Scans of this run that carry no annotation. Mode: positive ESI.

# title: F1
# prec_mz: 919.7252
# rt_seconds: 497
637.4863/43
677.9116/39
677.9907/32
789.9674/100
916.7402/35
917.7134/35

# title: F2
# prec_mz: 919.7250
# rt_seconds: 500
109.0735/23
317.2199/35
322.2361/16
355.3024/24
565.9281/15
565.9670/24
600.5087/15
601.4650/25
601.5327/27
613.4874/16
622.4780/15
637.4733/35
639.4933/20
641.4965/16
677.9694/51
789.9487/31
915.6071/18
915.6912/57
916.6741/35
917.6523/42
917.7285/72
919.7304/100

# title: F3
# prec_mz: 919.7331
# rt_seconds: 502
123.1109/26
227.1436/16
317.2095/51
319.2032/32
565.9634/15
604.5508/14
619.5333/30
635.4814/21
637.5048/31
638.4498/23
639.4955/14
677.9144/24
677.9484/17
789.9937/51
915.7499/31
916.6804/34
917.6434/57
917.7039/100

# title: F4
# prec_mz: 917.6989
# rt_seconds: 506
281.1515/40
317.1967/62
319.2275/85
565.9674/68
593.5094/40
601.5235/39
617.5280/65
637.4703/80
639.4837/60
657.9849/39
677.9764/52
913.7137/53
915.7216/100
917.6989/99

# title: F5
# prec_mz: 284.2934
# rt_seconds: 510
102.0842/9
125.0980/3
139.1046/4
143.1136/3
149.1337/6
151.1457/3
153.1266/7
163.1462/6
167.1388/3
181.1638/4
182.1665/3
185.1643/3
247.2411/5
265.2373/12
284.2928/100

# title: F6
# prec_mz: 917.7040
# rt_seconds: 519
95.0940/44
317.1812/60
639.4314/42
639.5150/58
640.4727/49
677.9820/100
678.9960/37
790.0106/54
915.6992/58
917.6994/57

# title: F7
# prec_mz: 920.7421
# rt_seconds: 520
135.1207/48
261.1252/42
317.2072/66
319.2213/72
677.9516/81
677.9822/66
678.9760/100
789.9445/65
790.9120/43
917.6556/42
917.7272/97
918.7027/45
920.7284/97

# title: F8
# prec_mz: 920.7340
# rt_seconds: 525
247.9889/31
251.0401/31
261.1192/59
317.1821/27
317.2160/72
319.2224/54
619.5222/46
638.4907/48
639.4755/34
677.9736/40
789.9869/35
916.6712/39
917.6389/45
917.7292/43
918.6588/31
918.7418/83
920.7381/100

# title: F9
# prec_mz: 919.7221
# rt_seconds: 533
317.2144/60
321.2405/40
565.9589/52
637.4313/94
637.4782/48
639.4559/38
677.9600/71
789.9854/83
915.6088/100
915.6474/78
915.7006/47
916.7086/57
917.7201/87

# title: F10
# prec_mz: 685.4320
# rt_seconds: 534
684.4621/6
685.4344/100

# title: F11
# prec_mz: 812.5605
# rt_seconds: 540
135.0962/6
150.0735/5
150.1266/100
151.1272/14
809.4958/5
809.5549/6
810.6403/9

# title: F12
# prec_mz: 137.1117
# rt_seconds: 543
106.0636/16
107.0744/20
117.9526/16
120.0807/40
121.0880/100
122.0937/14
134.0961/25
135.1041/30
137.1133/39

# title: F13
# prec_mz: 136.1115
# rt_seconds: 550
106.0646/8
107.0653/5
120.0771/28
121.0864/50
122.0913/11
133.9626/4
134.0943/11
136.1101/100

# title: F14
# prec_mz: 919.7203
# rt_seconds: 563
261.1308/27
317.1938/39
319.2086/24
321.2035/16
601.4659/23
601.5343/13
617.5169/22
619.5273/38
636.4841/26
637.4560/37
638.4537/25
639.5135/17
789.9447/21
790.0133/43
915.6442/28
916.7118/37
917.6432/49
917.7261/100
919.7341/92

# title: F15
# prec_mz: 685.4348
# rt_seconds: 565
615.4343/4
683.3723/7
683.4375/9
685.4326/100

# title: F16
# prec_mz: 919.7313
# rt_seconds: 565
317.1933/16
319.2279/14
599.5164/23
603.4814/14
637.4666/25
638.4861/24
639.4805/47
640.4770/14
677.9800/26
789.9317/26
915.6512/32
915.7097/31
916.7056/35
917.6143/14
917.7075/90
919.7276/100

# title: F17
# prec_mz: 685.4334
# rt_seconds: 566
684.3510/4
684.4304/5
684.5871/4
685.4342/100
685.6223/5

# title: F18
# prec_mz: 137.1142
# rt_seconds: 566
106.0684/17
118.0579/16
120.0806/22
121.0882/100
122.0918/14
134.0998/22
135.1046/18
137.1126/30

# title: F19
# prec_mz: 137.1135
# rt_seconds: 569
91.0499/10
93.0702/10
106.0661/16
107.0623/13
120.0808/39
121.0884/100
122.0918/10
134.1016/9
135.1027/40
137.1129/32

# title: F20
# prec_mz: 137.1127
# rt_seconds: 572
83.9619/23
106.0661/36
107.0767/16
120.0812/49
121.0894/100
122.0858/25
134.0945/53
135.0991/54
137.1117/66

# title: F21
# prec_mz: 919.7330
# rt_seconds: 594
565.9714/33
637.4831/29
677.9570/61
789.9811/100
790.9392/42
916.6934/34

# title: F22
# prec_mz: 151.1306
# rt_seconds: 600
53.9411/4
106.0631/3
110.0066/14
111.0088/2
112.0049/4
119.0720/3
120.0809/10
121.0843/4
122.0918/4
126.0053/3
128.0190/6
132.0856/2
134.0943/29
135.1045/100
136.1072/14
149.1244/3
151.1295/24

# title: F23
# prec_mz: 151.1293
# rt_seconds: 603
108.0771/7
110.0090/9
111.0123/3
112.0152/7
115.9559/4
120.0797/6
121.0763/3
128.0173/7
129.0152/4
131.9991/3
134.0971/30
135.1041/100
136.1060/11
149.1201/6
151.1266/21

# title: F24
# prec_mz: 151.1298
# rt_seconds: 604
106.0682/5
108.0762/4
110.0077/8
111.0009/6
119.0697/4
120.0817/19
121.0865/7
128.0183/7
134.0951/45
135.1048/100
136.1041/15
151.1310/28

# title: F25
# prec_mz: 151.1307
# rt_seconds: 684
106.0620/6
106.9924/9
108.0170/7
120.0729/14
121.0883/6
132.0076/6
133.0889/5
134.0956/52
135.1034/100
136.1065/25
151.1315/43

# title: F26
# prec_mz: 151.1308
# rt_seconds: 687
100.0075/8
120.0765/12
131.9972/6
134.0949/41
135.1027/100
136.1013/20
151.1324/20

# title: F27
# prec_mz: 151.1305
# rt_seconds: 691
107.0718/10
119.0743/5
120.0846/14
122.0963/5
134.0950/31
135.1044/100
136.1091/9
151.1331/44

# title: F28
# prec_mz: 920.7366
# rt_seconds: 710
433.9414/40
453.9600/55
565.9229/30
565.9644/48
653.7269/39
677.9528/37
677.9918/31
790.0033/100
855.9498/37
918.6953/33
918.7878/25
920.7459/28

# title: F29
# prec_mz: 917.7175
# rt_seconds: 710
565.9523/39
637.4014/39
637.4606/50
678.0021/53
789.9553/50
789.9898/60
790.0338/100
898.7273/64

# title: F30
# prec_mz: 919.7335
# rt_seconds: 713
317.2151/48
321.9292/49
545.9560/46
565.9438/98
603.5087/69
789.9386/100
915.6531/76
915.7159/74
916.6180/56
917.6554/52
917.6995/55

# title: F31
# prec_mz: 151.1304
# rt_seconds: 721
120.0820/9
134.0967/34
135.1047/100
136.1067/12
151.1306/16

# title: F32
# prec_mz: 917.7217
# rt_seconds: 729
318.2171/46
789.9626/100
915.6234/50
915.6825/66
917.7336/92

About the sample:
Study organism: Fungi
Acquired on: maXis
Study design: A collection of fungal isolates from varied environments profiled by LC-MS on a maXis instrument for the GNPS platform.
Sample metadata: method: maXis
Data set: Fungi Collection
Accession: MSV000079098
